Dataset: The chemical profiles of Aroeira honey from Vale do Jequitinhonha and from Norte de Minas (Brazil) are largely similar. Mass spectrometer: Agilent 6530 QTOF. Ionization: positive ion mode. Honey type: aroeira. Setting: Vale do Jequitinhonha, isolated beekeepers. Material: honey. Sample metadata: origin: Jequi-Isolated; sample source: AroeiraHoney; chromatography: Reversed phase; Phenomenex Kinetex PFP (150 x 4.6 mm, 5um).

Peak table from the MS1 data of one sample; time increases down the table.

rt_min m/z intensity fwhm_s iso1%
10.87 136.076 1.1e3 4 -
10.88 365.114 3.3e3 3 -
10.88 195.101 1.8e3 6 -
10.88 121.099 1.7e3 12 -
10.88 167.106 1.3e3 7 -
10.88 200.055 1.1e3 5 -
10.89 943.993 3.8e3 6 -
10.89 365.184 2.2e3 5 33
10.89 265.102 2.0e3 13 -
10.89 253.102 1.7e3 6 -
10.89 547.196 1.7e3 11 -
10.89 325.210 1.3e3 4 -
10.89 334.154 1.2e3 6 -
10.90 175.005 3.3e3 3 -
10.90 333.153 2.4e3 7 -
10.90 483.174 1.7e3 8 -
10.90 241.105 1.5e3 6 -
10.90 275.138 1.4e3 4 -
10.90 213.042 1.2e3 15 -
10.90 229.136 1.1e3 6 -
10.91 159.080 1.3e3 9 -
10.91 257.070 1.1e3 7 -
10.92 365.104 2.5e3 4 -
10.92 261.127 1.5e3 5 -
10.92 311.137 1.3e3 7 -
10.92 381.144 3.9e3 34 -
10.92 121.063 3.5e3 3 -
10.92 347.202 2.8e3 14 26
10.92 369.151 2.5e3 5 -
10.92 326.146 1.9e3 5 -
10.92 363.172 1.6e3 6 -
10.92 221.043 1.3e3 5 -
10.92 283.114 1.2e3 7 -
10.92 330.125 1.1e3 3 -
10.92 361.147 1.1e3 6 -
10.92 243.939 1.1e3 33 -
10.93 149.056 2.7e3 10 -
10.93 327.144 2.2e3 5 -
10.93 293.128 1.9e3 7 -
10.93 217.047 1.8e3 19 -
